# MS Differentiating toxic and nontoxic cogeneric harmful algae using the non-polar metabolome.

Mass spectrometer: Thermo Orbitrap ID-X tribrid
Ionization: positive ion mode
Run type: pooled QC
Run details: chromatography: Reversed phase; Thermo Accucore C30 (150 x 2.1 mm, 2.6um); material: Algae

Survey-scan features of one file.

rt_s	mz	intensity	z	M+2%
431	888.764	1.7e6	1	-
431	718.635	1.6e6	1	-
431	1948.517	7.4e5	1	74
431	1456.107	7.2e5	1	-
431	959.635	6.1e5	-	-
431	1024.854	6.1e5	-	-
431	902.722	5.4e5	-	-
431	1574.408	3.0e6	1	-
431	838.750	1.5e6	1	-
431	907.621	8.3e5	1	-
431	1833.394	6.6e5	1	-
432	916.730	3.6e6	-	-
432	959.731	1.5e6	1	-
432	864.765	1.5e6	1	-
432	1231.367	1.4e6	1	-
432	1420.141	1.3e6	-	-
432	1244.361	1.0e6	1	-
432	861.589	8.1e5	-	-
432	825.680	7.9e5	-	-
432	865.690	7.8e5	-	-
432	1243.361	7.2e5	-	-
432	1884.416	6.1e5	-	-
432	963.784	5.6e5	-	-
433	1229.345	3.9e6	1	96
433	969.694	2.9e6	1	18
433	992.770	1.6e6	1	-
433	1230.366	1.1e6	-	-
433	998.817	1.0e6	-	-
433	1419.137	9.0e5	-	-
433	1445.153	6.6e5	1	-
433	1255.361	6.5e5	1	-
433	1048.833	2.8e6	1	33
433	1272.413	6.5e5	-	-
434	1098.848	4.5e6	1	31
434	1960.533	4.2e6	-	-
434	1042.786	3.3e6	1	27
434	912.765	2.7e6	1	22
434	926.723	1.4e6	1	-
434	922.771	1.4e6	-	-
434	923.774	1.3e6	1	-
434	1006.865	8.7e5	1	39
434	1501.967	7.2e5	1	50
434	917.721	6.7e5	1	-
434	907.779	6.6e5	-	-
434	892.711	5.9e5	-	-
434	1274.412	5.5e5	1	-
434	938.781	3.6e6	-	-
434	843.648	2.5e6	1	-
434	866.723	2.2e6	1	-
434	1514.441	6.3e5	1	101
434	1835.411	6.1e5	1	-
435	699.596	3.9e6	1	13
435	860.734	3.3e6	1	-
435	800.716	1.7e6	1	-
435	992.849	1.7e6	1	29
435	1885.427	1.0e6	1	80
435	876.707	9.7e5	-	-
435	774.661	8.3e5	-	-
435	906.774	7.2e5	-	-
435	1683.349	6.3e5	1	-
435	1860.415	6.2e5	-	-
435	867.647	3.6e6	1	22
435	786.701	2.5e6	1	-
435	1733.365	1.7e6	1	72
435	901.711	1.6e6	-	-
435	908.734	9.9e5	1	-
435	1708.354	9.7e5	1	-
435	867.706	7.5e5	-	-
435	1738.320	7.2e5	1	106
435	894.754	6.0e5	-	-
435	458.420	5.4e5	-	-
436	916.739	4.6e6	1	20
436	1759.381	2.0e6	1	65
436	913.620	9.1e5	1	-
436	909.637	6.8e5	-	-
436	1707.350	5.4e5	-	-
436	896.734	5.4e5	-	-
436	1764.336	5.3e5	1	-
436	938.781	4.4e6	1	19
436	836.734	4.1e6	1	-
436	850.692	3.3e6	1	15
436	1649.427	2.7e6	1	98
436	906.812	2.1e6	1	16
436	932.828	1.8e6	1	16
436	1648.427	1.6e6	-	-
436	920.828	8.9e5	1	-
436	930.812	8.7e5	1	-
436	943.736	8.5e5	1	-
436	730.614	7.8e5	-	-
437	886.750	4.0e6	1	-
437	900.708	1.9e6	-	-
437	964.797	9.2e5	-	-
437	946.843	9.1e5	1	-
437	970.844	7.8e5	-	-
437	1376.952	7.1e5	1	-
437	841.690	5.7e5	1	-
437	1010.817	3.8e6	1	27
437	762.661	3.8e6	1	14
437	1024.833	2.7e6	1	24
437	856.739	2.5e6	1	16
437	912.708	2.4e6	-	-
437	870.755	1.6e6	1	14
437	791.616	9.6e5	1	-
437	956.828	7.9e5	1	-
437	896.770	7.1e5	-	-
437	890.780	6.6e5	1	-
437	832.739	6.3e5	1	-
437	846.755	6.0e5	-	-
437	1861.427	5.6e5	1	-
438	1074.848	3.9e6	1	28
438	1019.788	1.6e6	1	-
438	968.770	1.5e6	1	-
438	960.801	1.4e6	-	-
438	1096.852	1.3e6	1	-
438	882.755	9.2e5	1	-
438	698.630	7.2e5	1	-
438	1087.822	6.0e5	-	-
438	1046.817	5.4e5	1	-
439	995.710	4.1e6	1	23
439	838.729	2.6e6	1	18
439	945.694	2.3e6	1	29
439	1110.849	1.6e6	1	36
439	754.635	1.4e6	1	-
439	737.608	1.1e6	1	-
439	962.781	9.8e5	1	-
439	1069.805	7.8e5	-	-
439	824.713	3.8e6	1	17
439	1045.726	1.6e6	1	38
439	1124.864	1.3e6	1	40
439	952.739	8.8e5	1	-
439	1006.844	8.5e5	-	-
439	1020.859	5.7e5	1	-
440	1303.364	2.7e6	1	29
440	1402.968	2.7e6	1	43
440	838.750	1.5e6	1	-
440	860.677	8.6e5	-	-
440	784.718	8.0e5	-	-
440	1304.385	7.7e5	1	92
440	889.769	7.6e5	-	-
440	1317.380	6.9e5	1	102
440	864.765	6.7e5	-	-
440	871.823	6.0e5	-	-
441	869.663	2.3e6	1	28
441	974.817	1.7e6	-	-
441	1762.400	1.4e6	1	-
441	1811.413	1.3e6	1	-
441	1327.063	1.0e6	1	42
441	893.743	8.7e5	1	-
441	935.653	5.6e5	1	-
441	948.802	4.3e6	1	24
441	1767.357	6.7e5	-	-
442	876.708	2.0e6	1	24
442	1727.443	9.9e5	1	-
442	1722.446	9.2e5	-	-
442	1785.398	7.4e5	1	-
442	928.760	7.1e5	-	-
442	279.159	6.8e5	-	-
442	750.661	6.7e5	1	-
442	800.677	1.2e6	1	25
442	1421.153	1.1e6	1	38
442	913.747	7.7e5	-	-
443	908.792	4.4e6	1	19
443	872.771	3.3e6	1	18
443	1447.169	2.6e6	1	48
443	793.632	2.6e6	1	16
443	882.776	2.4e6	1	14
443	816.708	1.4e6	1	-
444	1473.184	1.5e6	1	54
444	1723.447	1.4e6	1	91
444	971.710	1.1e6	1	-
444	906.776	6.0e5	1	-
444	845.663	2.7e6	1	-
444	1036.833	1.3e6	1	-
444	1050.849	1.0e6	-	-
444	1405.122	8.4e5	1	48
445	868.739	2.2e6	1	17
445	978.754	2.2e6	1	26
445	1431.138	6.8e5	-	-
445	1687.377	5.3e5	-	-
445	946.786	1.4e6	1	-
445	1505.015	1.2e6	1	52
445	1713.395	1.2e6	1	75
445	1432.141	1.0e6	-	-
445	1768.367	8.6e5	1	110
445	1737.397	8.5e5	1	110
445	932.771	8.1e5	-	-
445	1644.124	6.5e5	1	-
445	868.721	5.8e5	-	-
446	1763.411	3.1e6	1	80
446	888.765	1.1e6	-	-
446	810.734	7.3e5	1	-
446	1216.386	6.1e5	-	-
446	961.668	5.4e5	-	-
446	712.645	1.8e6	1	-
446	1787.412	1.6e6	1	101
446	996.801	1.3e6	1	-
446	1308.019	6.2e5	-	-
446	1869.403	6.2e5	-	-
446	956.791	6.1e5	1	-
446	1843.387	6.1e5	1	51
446	595.472	6.1e5	-	-
446	1394.397	5.7e5	-	-
446	1218.386	5.5e5	-	-
447	969.773	4.2e6	1	-
447	1813.427	3.7e6	1	75
447	968.771	3.4e6	-	-
447	1378.383	3.0e6	1	67
447	1863.444	3.0e6	1	85
447	1837.428	1.9e6	1	90
447	1812.416	1.5e6	-	-
447	776.677	1.2e6	-	-
447	1818.382	7.9e5	1	-
447	1811.413	7.8e5	-	-
447	1761.396	7.6e5	1	-
447	897.774	6.6e5	-	-
447	1488.204	6.5e5	-	-
447	1890.463	5.9e5	-	-
447	852.708	2.7e6	1	23
447	1377.383	2.0e6	-	-
447	1790.428	1.4e6	-	-
447	1392.399	6.9e5	-	-
447	1378.404	6.4e5	1	-
448	902.723	4.7e6	1	18
448	958.786	4.5e6	1	-
448	826.692	3.4e6	1	16
448	928.739	3.3e6	1	21
448	972.801	3.3e6	1	-
448	892.796	1.5e6	1	34
448	1797.466	1.3e6	1	-
448	1051.852	8.7e5	-	-
448	1422.451	7.7e5	1	42
449	1018.786	2.9e6	1	34
449	1544.093	2.7e6	1	52
449	866.781	1.9e6	1	-
449	893.663	1.4e6	1	-
449	173.449	1.3e6	-	-
449	808.740	8.3e5	1	-
449	1409.939	6.7e5	1	-
449	777.680	9.3e5	-	-
449	1571.994	6.9e5	1	-
449	1796.465	6.8e5	-	-
449	1802.461	5.9e5	1	-
450	884.771	4.4e6	1	21
450	1068.802	3.4e6	1	41
450	898.786	2.9e6	1	-
450	1062.849	2.2e6	1	27
450	969.774	1.8e6	-	-
450	819.648	1.7e6	1	-
450	786.734	1.7e6	1	-
450	887.854	1.0e6	1	-
450	815.547	9.5e5	1	-
450	738.661	3.6e6	1	-
450	764.677	2.4e6	1	-
450	997.726	1.8e6	1	20
450	873.839	1.6e6	1	-
450	1076.864	1.3e6	1	42
450	842.724	1.1e6	1	-
450	1430.999	9.0e5	1	59
450	1021.805	8.6e5	-	-
450	1020.802	8.1e5	-	-
450	1020.880	7.2e5	-	-
451	734.588	7.2e5	1	-
451	923.854	3.3e6	1	25
451	937.870	2.6e6	1	26
452	836.750	4.2e6	1	-
452	897.695	2.4e6	1	17
452	920.770	1.4e6	-	-
452	922.786	7.2e5	-	-
452	1591.174	7.2e5	1	69
452	878.724	3.4e6	1	20
452	947.710	2.9e6	1	28
452	976.833	2.9e6	1	29
452	1791.443	1.2e6	1	-
452	934.844	1.2e6	1	-
452	937.769	8.0e5	-	-
452	974.875	7.2e5	1	-
452	1796.399	5.6e5	1	-
453	945.764	4.2e6	1	-
453	1013.836	4.0e6	-	-
453	1027.852	2.7e6	-	-
453	1444.062	2.0e6	1	49
453	960.859	1.5e6	1	-
453	1765.428	1.5e6	1	-
453	1815.444	1.2e6	1	-
453	1841.460	9.0e5	1	71
453	1771.387	5.8e5	-	-
453	937.669	5.7e5	1	-
453	1794.454	5.7e5	-	-
453	1818.458	5.4e5	-	-
453	890.781	2.8e6	1	14
453	1044.801	1.0e6	1	-
453	931.758	6.8e5	-	-
453	918.812	5.6e5	1	-
453	1847.418	5.4e5	-	-
454	864.766	3.4e6	1	-
454	1452.403	2.7e6	1	82
454	1716.416	1.7e6	-	-
454	971.789	1.6e6	-	-
454	948.859	7.9e5	1	-
454	838.750	7.3e5	-	-
454	1467.418	6.2e5	1	67
454	1494.469	6.2e5	1	-
454	1645.340	5.4e5	-	-
454	1502.219	5.3e5	-	-
455	818.724	3.3e6	1	17
455	1739.413	2.2e6	1	60
455	980.770	1.7e6	1	30
455	1470.077	1.7e6	1	-
455	848.734	1.2e6	1	-
455	846.754	1.1e6	1	-
455	1694.352	8.6e5	1	73
455	832.740	6.8e5	-	-
455	545.456	6.3e5	-	-
455	1292.405	5.9e5	-	-
455	1744.368	5.7e5	1	87
455	1613.366	3.3e6	1	70
455	1663.382	3.2e6	1	81
455	904.739	2.1e6	1	16
455	1689.397	2.1e6	1	55
455	1451.402	1.9e6	-	-
455	896.770	1.8e6	1	-
455	1563.350	1.1e6	1	-
455	1618.321	1.1e6	1	84
455	1871.484	9.4e5	1	-
455	495.441	7.1e5	-	-
455	1714.401	7.1e5	-	-
455	1475.200	6.8e5	1	32
455	773.664	5.7e5	-	-
455	338.342	5.5e5	-	-
456	819.648	1.7e6	1	-
456	1637.366	1.6e6	1	67
456	898.750	1.4e6	1	-
456	1668.337	1.2e6	1	92
456	1587.351	9.8e5	1	-
456	930.755	9.4e5	-	-
456	882.754	8.0e5	-	-
456	812.734	7.7e5	1	-
456	1643.325	6.4e5	1	-
456	1108.854	6.1e5	1	-
456	861.637	6.1e5	-	-
456	898.786	3.3e6	1	22
456	828.708	1.8e6	1	15
456	802.692	1.8e6	1	-
456	726.661	1.4e6	1	-
457	1433.153	2.6e6	1	47
457	954.754	2.0e6	1	18
457	995.788	1.7e6	-	-
457	752.677	1.4e6	1	-
457	1520.092	1.2e6	1	49
457	1721.371	1.0e6	1	39
457	1407.137	9.8e5	1	-
457	866.780	8.7e5	1	-
457	938.781	6.1e5	-	-
457	1715.412	1.3e6	-	-
457	1667.401	6.0e5	-	-
458	900.744	1.3e6	1	-
458	1459.169	1.2e6	1	71
458	1792.447	1.2e6	-	-
458	1742.431	9.6e5	-	-
458	832.697	9.1e5	1	-
458	1718.428	8.7e5	-	-
458	934.786	6.4e5	-	-
458	897.694	4.7e6	1	21
458	920.771	2.8e6	-	-
458	736.718	2.1e6	1	-
458	823.823	2.0e6	1	-
458	1767.442	1.7e6	1	-
458	837.839	1.1e6	1	-
458	922.777	7.2e5	-	-
458	1791.444	6.6e5	-	-
459	1817.459	2.3e6	1	58
459	1843.474	1.5e6	1	92
459	1893.490	1.4e6	1	104
459	1515.231	1.0e6	1	70
459	1867.475	9.2e5	1	-
459	1947.501	7.8e5	1	75
459	1772.396	7.6e5	-	-
459	984.801	7.0e5	-	-
459	949.805	6.9e5	-	-
459	1899.450	6.5e5	-	-
459	963.684	6.5e5	1	62
459	1920.509	6.4e5	1	-
459	999.821	5.9e5	-	-
460	996.801	2.4e6	-	-
460	479.392	1.9e6	-	-
460	1496.092	1.2e6	1	58
460	1489.215	1.1e6	1	57
460	910.807	7.8e5	1	-
460	1822.415	5.6e5	1	110
460	492.405	1.6e6	1	-
460	1458.077	1.2e6	1	54
460	1455.032	9.3e5	1	60
461	1120.833	3.3e6	1	35
461	1569.489	9.1e5	1	105
461	1020.802	9.0e5	1	-
461	772.649	8.5e5	1	-
461	880.739	7.0e5	-	-
461	1773.402	6.8e5	-	-
461	1484.093	6.7e5	1	71
461	1365.424	6.5e5	1	77
